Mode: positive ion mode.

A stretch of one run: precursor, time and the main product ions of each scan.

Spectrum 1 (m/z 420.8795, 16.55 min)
<363.1888, 229> <351.0110, 192> <284.9955, 229> <226.9544, 999> <225.0559, 338> <220.9404, 300> <218.9447, 180> <218.9134, 195> <216.9198, 961> <198.9597, 214>

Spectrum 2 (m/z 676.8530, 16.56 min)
<472.9014, 484> <404.9075, 577> <381.3470, 870> <362.9231, 313> <336.9231, 431> <294.9440, 225> <242.9260, 219> <226.9528, 999> <225.0544, 401> <200.9532, 671>

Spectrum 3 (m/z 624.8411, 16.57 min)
<430.9159, 178> <420.9086, 162> <420.8793, 376> <362.9362, 236> <352.8989, 295> <284.9560, 137> <226.9514, 999> <225.0547, 517> <220.9379, 220> <200.9533, 243>

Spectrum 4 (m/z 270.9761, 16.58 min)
<269.2725, 157> <269.1896, 132> <269.1770, 152> <254.2602, 122> <231.1342, 118> <231.0713, 127> <225.0523, 999> <201.0199, 127> <195.1726, 132> <195.1426, 157>

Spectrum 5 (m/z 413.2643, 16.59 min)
<387.9891, 376> <345.0809, 229> <345.0491, 138> <277.0624, 150> <271.1547, 125> <226.9548, 999> <225.0807, 135> <225.0566, 210> <218.9199, 157> <198.9583, 213>

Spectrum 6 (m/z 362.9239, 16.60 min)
<323.1227, 54> <295.9702, 58> <276.8725, 71> <246.9275, 54> <245.1134, 71> <227.0401, 66> <226.9533, 999> <226.0445, 127> <225.0551, 340> <194.9781, 80>

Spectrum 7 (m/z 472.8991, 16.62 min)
<336.9325, 95> <336.9182, 112> <285.0203, 97> <278.9122, 107> <226.9698, 109> <226.9528, 385> <225.0468, 105> <201.9538, 107> <200.9735, 209> <200.9537, 999>

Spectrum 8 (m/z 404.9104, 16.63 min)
<379.0265, 239> <336.9214, 224> <317.8501, 193> <311.0434, 421> <291.8577, 177> <225.0639, 245> <216.9233, 640> <200.9669, 385> <200.9496, 999> <195.1243, 187>

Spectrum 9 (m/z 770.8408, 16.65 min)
<566.8922, 143> <498.9113, 186> <498.9023, 194> <430.9123, 191> <362.9208, 142> <361.0279, 175> <226.9511, 999> <225.0533, 107> <216.9206, 65> <200.9514, 77>

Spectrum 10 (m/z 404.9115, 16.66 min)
<339.1868, 104> <339.0362, 123> <311.1772, 87> <275.2486, 87> <267.1143, 156> <225.0538, 295> <201.9571, 117> <200.9786, 93> <200.9529, 999> <195.1234, 164>

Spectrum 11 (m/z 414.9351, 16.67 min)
<413.2806, 153> <413.2670, 132> <387.9868, 169> <357.1428, 94> <352.2407, 100> <278.8924, 82> <277.9098, 125> <271.1522, 89> <226.9512, 999> <225.0631, 82>

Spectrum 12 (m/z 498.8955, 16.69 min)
<362.9264, 156> <361.0287, 95> <294.9364, 72> <293.0418, 42> <227.9534, 43> <226.9946, 34> <226.9519, 999> <226.0623, 41> <226.0584, 59> <225.0536, 210>

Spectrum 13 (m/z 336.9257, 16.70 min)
<335.2488, 372> <267.0994, 658> <245.1173, 999> <225.0677, 240> <225.0519, 945> <216.9932, 232> <216.9251, 318> <207.9545, 232> <200.9535, 434> <200.0379, 225>

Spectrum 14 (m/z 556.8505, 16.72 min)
<420.8808, 165> <371.2249, 297> <361.0263, 246> <352.8985, 916> <336.9325, 255> <284.9169, 218> <226.9511, 999> <225.0555, 938> <216.9225, 587> <200.9481, 167>

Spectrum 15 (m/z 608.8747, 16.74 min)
<472.9012, 330> <404.9114, 592> <362.9283, 155> <361.0319, 140> <336.9269, 664> <311.0380, 134> <242.9294, 136> <226.9521, 999> <225.0552, 472> <200.9539, 741>

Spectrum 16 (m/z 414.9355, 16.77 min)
<413.2704, 399> <396.3802, 113> <387.9943, 220> <387.9783, 143> <345.0797, 131> <319.2833, 111> <236.0769, 106> <226.9526, 999> <225.0558, 188> <210.9802, 283>

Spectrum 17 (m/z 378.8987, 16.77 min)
<296.9379, 364> <278.9142, 457> <254.8906, 364> <250.0886, 528> <242.9223, 549> <234.9385, 371> <226.9494, 407> <208.8818, 999> <202.8721, 357> <195.1233, 906>

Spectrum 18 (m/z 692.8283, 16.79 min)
<488.8659, 100> <430.9156, 203> <420.8769, 183> <362.9232, 101> <361.0253, 138> <226.9519, 999> <218.9244, 88> <216.9356, 95> <216.9238, 217> <200.9514, 130>

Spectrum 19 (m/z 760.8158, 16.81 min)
<430.9214, 135> <424.8926, 69> <376.9906, 64> <362.9288, 196> <242.9196, 65> <226.9740, 67> <226.9512, 999> <225.0573, 131> <216.9228, 88> <200.9530, 85>

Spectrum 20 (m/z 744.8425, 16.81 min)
<608.8832, 111> <472.8904, 178> <430.9074, 123> <362.9307, 106> <294.9408, 93> <226.9510, 999> <225.0503, 124> <218.9189, 89> <200.9513, 374> <200.9393, 117>

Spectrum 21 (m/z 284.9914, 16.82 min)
<269.2599, 394> <269.2336, 690> <265.2484, 394> <246.9828, 394> <245.1194, 394> <243.9847, 478> <231.2109, 380> <216.9229, 999> <213.1633, 408> <197.0741, 394>

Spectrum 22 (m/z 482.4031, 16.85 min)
<387.9871, 364> <284.1792, 218> <283.1739, 999> <278.8933, 180> <236.9114, 137> <226.9513, 721> <225.0624, 226> <210.9756, 266> <202.8694, 120> <200.9460, 157>

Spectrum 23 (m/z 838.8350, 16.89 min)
<838.8227, 58> <702.8477, 146> <566.8859, 165> <498.8965, 86> <430.9203, 258> <362.9269, 180> <294.9402, 125> <227.9572, 56> <226.9509, 999> <200.9517, 71>

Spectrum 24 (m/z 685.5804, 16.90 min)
<685.5878, 780> <594.0226, 125> <430.9245, 149> <362.9294, 343> <362.9116, 157> <361.0265, 154> <247.0336, 143> <226.9510, 999> <225.0531, 304> <200.9527, 157>

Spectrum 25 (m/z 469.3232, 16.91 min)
<288.9204, 53> <283.1775, 360> <247.1154, 62> <246.1186, 215> <245.1536, 62> <245.1172, 999> <226.9478, 68> <225.0581, 71> <200.9637, 120> <200.9486, 141>

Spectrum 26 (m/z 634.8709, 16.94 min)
<498.8931, 279> <431.9167, 70> <430.9160, 465> <363.9318, 70> <362.9500, 94> <362.9285, 570> <361.0274, 163> <226.9510, 999> <225.0558, 207> <225.0415, 78>

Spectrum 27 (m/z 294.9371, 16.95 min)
<277.1787, 166> <265.1312, 74> <239.1336, 84> <226.9532, 999> <226.0547, 129> <225.0540, 394> <221.1076, 59> <210.9964, 64> <203.0674, 62> <197.0633, 62>

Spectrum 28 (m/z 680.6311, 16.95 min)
<663.4592, 81> <496.2657, 99> <495.2623, 89> <384.3687, 328> <383.4186, 171> <383.4030, 130> <383.3655, 999> <301.2935, 85> <226.9521, 422> <225.0526, 119>

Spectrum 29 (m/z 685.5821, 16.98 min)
<685.5919, 999> <430.9149, 153> <414.9413, 87> <362.9218, 140> <354.9487, 72> <288.9235, 71> <267.1026, 67> <226.9524, 590> <225.0515, 181> <200.9548, 135>

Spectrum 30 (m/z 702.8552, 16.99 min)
<702.8563, 58> <566.8908, 236> <498.9036, 130> <496.9993, 83> <430.9146, 597> <362.9247, 266> <294.9405, 100> <226.9528, 999> <225.0498, 71> <200.9530, 96>

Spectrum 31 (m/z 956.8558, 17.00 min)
<956.8649, 898> <661.6058, 139> <660.6046, 496> <659.6016, 999> <600.5060, 408> <599.5021, 779> <430.9058, 99> <362.9481, 74> <263.2426, 214> <226.9534, 573>

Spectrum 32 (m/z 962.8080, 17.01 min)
<681.5829, 181> <659.6030, 82> <622.4927, 101> <621.4794, 130> <430.9216, 112> <370.8670, 59> <362.9247, 76> <294.9392, 59> <226.9704, 148> <226.9513, 999>

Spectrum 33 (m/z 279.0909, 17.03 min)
<279.0947, 999> <250.1757, 60> <221.9483, 20> <219.0562, 158> <205.0200, 19> <203.0717, 17> <202.0516, 28> <201.0449, 217> <199.1835, 18> <195.1233, 18>

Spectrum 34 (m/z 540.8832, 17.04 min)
<404.9111, 335> <336.9265, 999> <327.2003, 352> <307.0389, 103> <294.9337, 104> <267.1131, 113> <267.1015, 118> <226.9529, 636> <225.0545, 247> <200.9524, 768>

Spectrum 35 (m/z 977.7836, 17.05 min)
<977.7966, 794> <430.9084, 279> <362.9241, 175> <361.0373, 113> <361.0264, 107> <352.8963, 70> <227.9622, 107> <227.9516, 84> <226.9525, 999> <216.9233, 77>

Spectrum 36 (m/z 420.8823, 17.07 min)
<362.9355, 131> <319.0991, 118> <288.9143, 273> <245.1167, 254> <226.9531, 999> <225.0555, 325> <218.9195, 168> <217.0036, 131> <216.9379, 291> <216.9234, 440>

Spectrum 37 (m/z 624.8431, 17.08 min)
<488.8719, 215> <444.9707, 167> <430.9163, 247> <420.8924, 311> <362.9321, 150> <362.9182, 184> <352.8900, 261> <226.9522, 999> <225.0552, 499> <216.9227, 399>

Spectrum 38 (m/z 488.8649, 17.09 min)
<352.8927, 214> <284.9986, 143> <284.9108, 135> <282.8884, 288> <226.9493, 999> <225.0687, 293> <225.0573, 398> <219.0593, 173> <217.9300, 140> <216.9222, 316>

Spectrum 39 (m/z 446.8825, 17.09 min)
<389.0948, 276> <320.9085, 229> <308.8914, 250> <275.8915, 218> <262.9225, 271> <244.9303, 244> <242.9258, 877> <226.9523, 999> <224.0743, 202> <217.1691, 170>

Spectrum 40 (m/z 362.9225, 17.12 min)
<322.9163, 52> <227.9719, 112> <226.9943, 78> <226.9703, 226> <226.9534, 999> <226.0514, 110> <225.0533, 452> <218.8689, 58> <199.9924, 49> <195.9946, 56>

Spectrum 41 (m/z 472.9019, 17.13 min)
<336.9820, 104> <336.9211, 260> <318.8962, 108> <294.9149, 292> <270.9786, 182> <267.1077, 195> <226.9512, 314> <225.0423, 119> <216.9353, 119> <200.9518, 999>

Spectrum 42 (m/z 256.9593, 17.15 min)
<255.1494, 491> <255.1298, 590> <237.1822, 491> <226.1851, 491> <224.0376, 491> <223.1381, 442> <220.1071, 409> <215.0375, 999> <199.0993, 475> <197.1106, 606>

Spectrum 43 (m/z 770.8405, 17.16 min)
<566.8893, 108> <498.8941, 261> <430.9163, 167> <362.9273, 148> <361.0332, 108> <226.9765, 126> <226.9724, 129> <226.9523, 999> <225.0548, 161> <216.9245, 137>

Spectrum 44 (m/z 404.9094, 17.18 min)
<385.1952, 166> <379.0281, 112> <360.3248, 299> <335.6577, 146> <311.0583, 166> <270.9768, 136> <226.9593, 139> <218.9190, 170> <200.9540, 999> <195.1212, 166>

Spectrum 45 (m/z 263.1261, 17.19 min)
<247.0958, 162> <247.0694, 117> <223.1083, 137> <220.9687, 142> <205.0551, 122> <204.0742, 264> <203.0848, 142> <203.0728, 999> <201.0350, 147> <199.0971, 132>

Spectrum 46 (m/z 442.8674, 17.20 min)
<441.2959, 999> <344.9880, 231> <322.8862, 289> <306.8903, 284> <238.9076, 242> <232.9740, 226> <227.9752, 174> <226.9536, 368> <225.0557, 331> <218.1505, 237>

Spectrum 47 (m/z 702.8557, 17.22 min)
<566.8832, 89> <498.9186, 108> <498.8974, 203> <430.9132, 699> <362.9257, 477> <333.0295, 72> <226.9695, 138> <226.9522, 999> <225.0538, 157> <216.9207, 75>

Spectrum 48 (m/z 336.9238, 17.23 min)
<322.2427, 184> <308.1251, 198> <267.0977, 708> <266.9288, 227> <253.8658, 354> <246.1318, 191> <245.1208, 999> <226.2219, 241> <225.0537, 886> <199.8711, 191>

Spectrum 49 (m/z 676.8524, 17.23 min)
<540.8858, 362> <472.9024, 331> <430.9111, 353> <404.9116, 412> <383.3587, 280> <379.0263, 278> <336.9259, 212> <226.9526, 999> <225.0517, 448> <200.9535, 695>

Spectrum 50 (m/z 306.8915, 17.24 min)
<305.0854, 250> <275.0876, 216> <266.9333, 291> <245.1118, 999> <207.0459, 275> <203.1764, 258> <203.1109, 208> <203.0935, 258> <203.0716, 566> <200.1266, 275>

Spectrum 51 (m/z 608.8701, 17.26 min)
<472.9041, 236> <404.9152, 571> <362.9265, 267> <361.0254, 134> <336.9266, 993> <267.1004, 181> <226.9526, 999> <225.0536, 308> <200.9529, 699> <198.9541, 146>

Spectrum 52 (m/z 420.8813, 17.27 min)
<419.2661, 128> <328.0697, 100> <234.9360, 111> <232.8935, 106> <227.0031, 92> <226.9526, 999> <226.0495, 136> <225.0487, 223> <218.9197, 138> <216.9269, 567>

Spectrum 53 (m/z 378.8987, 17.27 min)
<377.2893, 324> <337.9701, 999> <296.9388, 324> <295.9221, 331> <267.0995, 432> <236.8758, 358> <226.9511, 364> <226.8999, 297> <208.8923, 513> <195.1239, 493>

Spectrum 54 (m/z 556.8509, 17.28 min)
<420.8825, 125> <371.2274, 176> <361.0247, 134> <352.9044, 283> <352.8992, 348> <267.1002, 109> <226.9726, 107> <226.9512, 999> <225.0533, 405> <216.9255, 286>

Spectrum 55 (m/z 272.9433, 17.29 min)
<271.2781, 107> <256.2656, 92> <255.1811, 177> <254.1283, 118> <225.1135, 103> <225.0508, 999> <214.0649, 103> <211.0853, 92> <203.0717, 195> <201.1674, 96>

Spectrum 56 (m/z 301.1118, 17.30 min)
<299.1864, 59> <267.1748, 87> <265.3280, 59> <246.1630, 57> <245.1168, 999> <232.9342, 55> <232.9071, 98> <217.0235, 102> <204.9126, 126> <201.1240, 79>

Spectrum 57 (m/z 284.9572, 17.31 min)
<283.2114, 386> <255.2398, 480> <251.1866, 999> <247.1511, 386> <245.1218, 866> <244.1186, 426> <244.0110, 360> <239.2117, 400> <216.9304, 666> <195.0057, 426>

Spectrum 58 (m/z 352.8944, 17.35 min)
<338.3389, 621> <254.9441, 423> <245.1285, 522> <245.1131, 441> <239.0223, 288> <216.9233, 621> <208.8840, 477> <203.0704, 999> <200.8592, 297> <199.9966, 333>

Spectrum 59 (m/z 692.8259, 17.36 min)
<430.9192, 304> <420.8900, 179> <420.8771, 141> <362.9322, 266> <361.0351, 96> <226.9523, 999> <225.0548, 202> <220.9416, 100> <216.9312, 168> <200.9510, 131>

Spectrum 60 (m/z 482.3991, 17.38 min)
<465.3340, 127> <387.9830, 163> <387.9713, 104> <345.0819, 159> <293.0412, 169> <283.1750, 999> <226.9509, 745> <225.0778, 114> <225.0572, 129> <218.9225, 97>

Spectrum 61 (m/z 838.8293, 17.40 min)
<702.8708, 116> <634.8753, 114> <566.8902, 95> <498.9038, 53> <430.9144, 76> <362.9267, 190> <294.9363, 70> <226.9526, 999> <225.0515, 88> <216.9256, 55>

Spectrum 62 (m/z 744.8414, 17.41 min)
<608.8797, 122> <472.9044, 238> <430.9109, 342> <362.9253, 252> <361.0268, 168> <226.9675, 265> <226.9509, 999> <225.0550, 151> <216.9221, 255> <200.9505, 471>

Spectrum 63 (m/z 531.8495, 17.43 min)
<489.8067, 264> <430.9177, 130> <362.9274, 166> <361.0251, 137> <329.2147, 140> <265.0433, 154> <226.9530, 999> <225.0505, 612> <200.9651, 128> <200.9553, 209>

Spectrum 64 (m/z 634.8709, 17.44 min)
<498.8983, 91> <431.9205, 65> <430.9172, 470> <363.9284, 65> <362.9449, 164> <362.9257, 595> <361.0266, 203> <226.9727, 186> <226.9531, 999> <225.0537, 345>

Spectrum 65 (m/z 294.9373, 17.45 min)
<283.8841, 178> <276.2017, 158> <227.9563, 285> <227.0492, 296> <226.9501, 999> <226.0595, 260> <225.0531, 474> <223.1678, 127> <206.1130, 189> <203.0722, 800>

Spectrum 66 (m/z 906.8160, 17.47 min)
<770.8423, 74> <702.8737, 84> <430.9105, 148> <362.9251, 348> <361.0294, 71> <294.9362, 129> <242.9302, 77> <227.0026, 70> <226.9809, 87> <226.9524, 999>

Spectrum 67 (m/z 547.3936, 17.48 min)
<419.3545, 116> <365.1434, 167> <362.9243, 97> <345.0475, 101> <324.1489, 98> <323.1481, 222> <306.1392, 217> <305.1360, 999> <226.9509, 496> <225.0520, 208>

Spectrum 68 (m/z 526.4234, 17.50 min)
<412.9827, 160> <328.2101, 202> <328.2014, 208> <327.2024, 999> <320.9516, 172> <283.1755, 163> <278.9647, 190> <226.9533, 975> <225.0520, 241> <216.9210, 187>

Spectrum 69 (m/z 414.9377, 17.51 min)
<413.2707, 367> <387.9832, 514> <345.0793, 624> <247.0669, 171> <233.0674, 179> <226.9515, 999> <226.0505, 216> <225.0553, 440> <220.9424, 184> <210.9776, 387>

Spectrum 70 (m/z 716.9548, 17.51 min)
<716.9561, 94> <498.9007, 107> <444.8756, 95> <431.9117, 103> <362.9323, 78> <361.0290, 156> <226.9830, 95> <226.9513, 999> <225.0510, 197> <200.9534, 252>

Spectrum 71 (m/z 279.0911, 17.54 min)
<279.0930, 999> <264.1325, 21> <219.0727, 22> <219.0564, 101> <205.0189, 31> <203.0717, 56> <202.0486, 49> <202.0450, 66> <201.0642, 29> <201.0457, 146>

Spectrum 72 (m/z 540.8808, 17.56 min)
<404.9016, 128> <362.9292, 137> <336.9255, 953> <328.2070, 124> <327.1965, 299> <311.0414, 119> <267.1011, 341> <226.9510, 491> <225.0526, 195> <200.9519, 999>

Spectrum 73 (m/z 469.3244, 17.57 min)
<469.3313, 147> <294.9180, 45> <283.1730, 178> <246.1191, 197> <245.1641, 62> <245.1179, 999> <242.9241, 43> <226.9548, 44> <218.9164, 66> <200.9482, 71>

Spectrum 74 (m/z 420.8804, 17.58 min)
<365.1402, 140> <288.9151, 175> <282.9811, 147> <245.1181, 217> <239.1606, 206> <239.1501, 300> <226.9577, 821> <225.0535, 374> <218.9163, 482> <216.9223, 999>

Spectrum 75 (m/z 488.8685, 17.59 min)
<447.8207, 171> <354.8893, 154> <317.1875, 148> <284.9626, 189> <281.9081, 148> <227.9497, 157> <226.9501, 999> <225.0514, 467> <218.9187, 257> <216.9238, 505>

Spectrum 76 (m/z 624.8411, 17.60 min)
<430.9097, 220> <420.8904, 241> <362.9275, 157> <361.0279, 183> <352.9022, 217> <336.9267, 169> <242.9281, 137> <226.9541, 999> <225.0512, 303> <216.9206, 166>

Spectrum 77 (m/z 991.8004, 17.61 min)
<991.8000, 177> <430.9206, 82> <362.9266, 185> <361.0350, 57> <284.9529, 53> <242.9453, 57> <226.9787, 89> <226.9747, 121> <226.9511, 999> <225.0501, 86>

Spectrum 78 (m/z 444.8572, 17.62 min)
<443.3365, 253> <346.9993, 261> <284.8739, 340> <264.9467, 290> <242.9247, 999> <241.0190, 470> <226.9510, 478> <226.9430, 376> <219.1996, 261> <200.9547, 326>

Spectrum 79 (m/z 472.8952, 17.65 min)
<361.0297, 79> <336.9836, 73> <336.9379, 205> <336.9258, 228> <294.9231, 115> <226.9529, 321> <225.0497, 119> <216.9260, 108> <200.9940, 86> <200.9518, 999>

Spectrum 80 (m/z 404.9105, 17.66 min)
<403.3049, 369> <339.0302, 459> <311.0419, 369> <267.1097, 410> <245.1146, 639> <226.9538, 475> <225.0561, 459> <203.0727, 369> <200.9568, 999> <195.1227, 483>

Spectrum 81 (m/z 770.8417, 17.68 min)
<702.8676, 51> <566.9121, 72> <566.8963, 121> <499.9310, 42> <498.9291, 64> <498.8950, 106> <430.9159, 172> <362.9220, 134> <226.9528, 999> <225.0546, 142>

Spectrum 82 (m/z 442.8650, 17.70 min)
<441.3124, 559> <441.2892, 291> <412.9760, 320> <344.9896, 388> <315.0299, 253> <309.0414, 350> <306.8816, 395> <305.8560, 261> <226.9533, 999> <203.1764, 283>

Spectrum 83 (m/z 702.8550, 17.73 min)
<566.8868, 124> <498.9115, 89> <498.8940, 89> <430.9366, 50> <430.9112, 670> <362.9238, 253> <227.9617, 53> <226.9516, 999> <225.0682, 53> <225.0517, 98>

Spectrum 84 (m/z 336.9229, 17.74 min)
<335.2286, 280> <254.9684, 253> <254.9415, 226> <246.1365, 340> <245.1337, 320> <245.1187, 999> <225.0512, 473> <200.9592, 346> <200.9470, 333> <200.9026, 213>

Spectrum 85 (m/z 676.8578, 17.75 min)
<472.9012, 449> <430.9148, 300> <404.9143, 531> <362.9282, 205> <336.9301, 238> <294.9414, 164> <267.0975, 250> <226.9513, 999> <225.0513, 556> <200.9539, 652>

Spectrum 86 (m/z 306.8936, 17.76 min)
<271.2050, 196> <266.8863, 196> <263.1457, 230> <250.1637, 189> <246.1270, 230> <245.1385, 196> <245.1132, 377> <222.9871, 182> <219.1633, 203> <203.0699, 999>

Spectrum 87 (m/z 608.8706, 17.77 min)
<472.8992, 364> <404.9148, 524> <362.9328, 200> <336.9249, 771> <311.0427, 128> <227.9554, 133> <226.9511, 999> <225.0550, 310> <216.9208, 134> <200.9522, 720>

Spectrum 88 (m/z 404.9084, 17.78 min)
<403.2710, 187> <379.0263, 146> <360.3138, 149> <339.0391, 222> <276.8763, 114> <267.0996, 174> <225.0546, 146> <216.9177, 162> <201.0089, 108> <200.9526, 999>

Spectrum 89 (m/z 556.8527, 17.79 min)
<420.8870, 178> <362.9219, 194> <354.8880, 172> <352.8954, 328> <288.9406, 158> <265.0454, 172> <226.9829, 213> <226.9512, 999> <225.0540, 577> <216.9219, 424>

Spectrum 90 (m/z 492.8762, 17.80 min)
<465.9814, 123> <405.9379, 128> <355.0083, 158> <352.9120, 147> <290.9188, 120> <288.9464, 307> <288.9213, 999> <226.9564, 572> <225.0510, 283> <220.9382, 150>

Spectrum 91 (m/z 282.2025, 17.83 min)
<280.0962, 999> <262.0641, 157> <251.1830, 540> <250.1799, 766> <238.0458, 163> <214.2172, 189> <214.0313, 220> <207.0877, 189> <203.1000, 232> <201.0502, 320>

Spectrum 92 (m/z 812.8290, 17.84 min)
<676.8595, 117> <608.8802, 92> <540.9061, 63> <362.9119, 68> <306.8898, 58> <288.9125, 58> <268.9660, 63> <226.9780, 160> <226.9510, 999> <200.9500, 124>

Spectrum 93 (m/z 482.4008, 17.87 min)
<367.0571, 122> <348.9789, 164> <345.0737, 93> <336.9299, 112> <283.1768, 999> <232.9021, 89> <226.9708, 91> <226.9543, 697> <225.0548, 156> <200.9568, 99>

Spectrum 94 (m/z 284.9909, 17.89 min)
<249.1864, 526> <245.1505, 491> <245.1098, 999> <231.1759, 473> <225.0515, 491> <215.0874, 491> <214.1276, 508> <213.1252, 491> <205.1186, 491> <197.0267, 561>

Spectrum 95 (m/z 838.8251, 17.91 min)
<702.8607, 171> <702.8317, 65> <566.8927, 149> <430.9089, 177> <362.9251, 234> <227.9474, 72> <226.9748, 114> <226.9522, 999> <225.0533, 109> <200.9513, 59>

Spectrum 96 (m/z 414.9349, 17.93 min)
<413.2617, 438> <387.9752, 228> <271.1458, 251> <232.9188, 221> <232.9140, 329> <232.9103, 191> <226.9512, 999> <225.0639, 206> <225.0504, 198> <200.9519, 236>

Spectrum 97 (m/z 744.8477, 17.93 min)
<608.8721, 133> <540.8718, 162> <472.8943, 173> <430.9116, 195> <362.9196, 187> <242.9276, 116> <226.9518, 999> <200.9639, 183> <200.9532, 412> <198.9602, 114>

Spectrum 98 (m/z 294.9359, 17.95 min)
<275.1621, 75> <255.0051, 90> <243.9320, 68> <237.1633, 66> <226.9522, 999> <226.0596, 136> <225.0544, 202> <219.1248, 68> <204.0667, 108> <203.0706, 350>

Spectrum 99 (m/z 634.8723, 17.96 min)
<432.9137, 75> <431.9258, 105> <430.9129, 666> <363.9330, 73> <363.9207, 101> <362.9263, 638> <361.0305, 172> <232.9097, 73> <226.9511, 999> <225.0536, 386>

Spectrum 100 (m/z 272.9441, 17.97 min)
<255.2471, 136> <255.1029, 136> <242.0826, 136> <225.1066, 141> <225.0699, 157> <225.0547, 999> <217.0766, 204> <214.1455, 173> <209.1636, 146> <201.0523, 162>

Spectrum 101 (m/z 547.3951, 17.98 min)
<522.0687, 109> <489.8011, 91> <324.1511, 101> <323.1451, 253> <318.7955, 118> <306.1385, 97> <305.1372, 999> <226.9505, 304> <225.0523, 149> <200.9480, 99>

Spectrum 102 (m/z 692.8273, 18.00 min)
<488.8737, 106> <430.9123, 156> <420.8900, 288> <362.9316, 207> <336.9254, 106> <334.9286, 111> <226.9540, 999> <225.0531, 274> <216.9205, 295> <200.9505, 112>

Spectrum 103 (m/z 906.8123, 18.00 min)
<770.8428, 73> <634.8735, 101> <430.9200, 184> <362.9463, 57> <362.9277, 276> <361.0246, 61> <304.9095, 56> <294.9397, 106> <242.9276, 79> <226.9523, 999>

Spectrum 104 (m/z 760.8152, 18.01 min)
<489.8808, 60> <430.9142, 127> <288.9417, 68> <246.9459, 81> <242.9261, 94> <227.9533, 73> <226.9505, 999> <225.0512, 111> <216.9238, 99> <200.9493, 170>

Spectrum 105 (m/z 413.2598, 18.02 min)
<413.2617, 719> <387.9808, 430> <345.0794, 340> <301.1392, 395> <277.0928, 270> <232.9038, 280> <226.9531, 999> <225.0522, 490> <216.9243, 300> <210.9736, 250>

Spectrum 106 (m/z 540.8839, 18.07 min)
<404.9145, 192> <362.9281, 135> <336.9270, 999> <327.2010, 370> <311.0441, 141> <268.9373, 245> <226.9517, 968> <225.0520, 298> <200.9807, 296> <200.9510, 725>

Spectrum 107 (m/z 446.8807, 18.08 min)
<310.0049, 198> <300.9630, 179> <243.9380, 344> <242.9291, 999> <241.0277, 231> <240.8999, 245> <226.9474, 834> <226.9339, 297> <225.0497, 212> <221.1472, 193>

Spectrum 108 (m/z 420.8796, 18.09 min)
<355.0098, 339> <322.9520, 162> <278.9580, 149> <239.1458, 242> <232.9098, 152> <226.9716, 142> <226.9531, 999> <225.0494, 277> <218.9234, 256> <216.9239, 778>

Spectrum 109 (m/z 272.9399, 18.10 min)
<248.0616, 261> <240.1335, 209> <225.0744, 231> <225.0592, 783> <225.0509, 999> <222.1102, 253> <208.9755, 283> <205.0835, 239> <203.1240, 209> <203.0782, 201>

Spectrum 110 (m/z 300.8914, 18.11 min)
<282.1947, 108> <245.1188, 999> <242.9766, 116> <233.9212, 120> <232.9198, 216> <232.9154, 150> <226.0308, 120> <223.0969, 131> <200.9742, 108> <195.0827, 116>

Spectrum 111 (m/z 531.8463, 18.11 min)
<489.8100, 150> <471.7884, 164> <430.9141, 245> <361.0360, 143> <336.8037, 189> <258.9054, 158> <226.9513, 999> <225.0536, 488> <200.9506, 206> <198.9579, 361>

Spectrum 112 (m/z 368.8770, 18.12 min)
<328.9168, 92> <324.8447, 92> <301.2101, 126> <300.8953, 239> <281.1259, 92> <254.9146, 104> <254.8975, 175> <245.1135, 150> <232.9069, 999> <227.1600, 95>

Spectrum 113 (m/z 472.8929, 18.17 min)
<393.0409, 103> <356.9186, 97> <336.9387, 99> <336.9258, 165> <294.9189, 380> <281.9008, 124> <268.9011, 114> <245.1184, 97> <226.9475, 330> <200.9512, 999>

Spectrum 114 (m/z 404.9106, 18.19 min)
<315.9397, 103> <312.9673, 103> <311.0324, 165> <280.9694, 118> <278.9002, 134> <270.9832, 131> <267.9285, 156> <249.9119, 100> <225.0599, 237> <200.9525, 999>

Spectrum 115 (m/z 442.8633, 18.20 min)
<398.8932, 252> <376.0994, 252> <332.9902, 303> <308.8779, 244> <306.8500, 281> <285.1558, 407> <260.8861, 281> <236.9784, 348> <226.9566, 999> <199.0107, 244>

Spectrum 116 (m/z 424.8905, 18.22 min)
<365.1461, 26> <288.9206, 116> <246.1191, 121> <245.1182, 999> <239.1494, 54> <232.9108, 34> <226.9511, 59> <220.9352, 72> <218.9197, 54> <203.0703, 122>

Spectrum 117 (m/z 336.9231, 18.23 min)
<335.1919, 201> <320.0343, 201> <299.2129, 195> <267.0975, 431> <246.1141, 278> <245.1193, 999> <236.8877, 378> <225.0538, 355> <215.0806, 189> <197.8912, 290>

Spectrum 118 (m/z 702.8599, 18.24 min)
<498.8946, 183> <430.9105, 660> <362.9327, 102> <362.9266, 174> <362.9219, 115> <232.9054, 103> <226.9897, 112> <226.9797, 97> <226.9515, 999> <200.9461, 110>
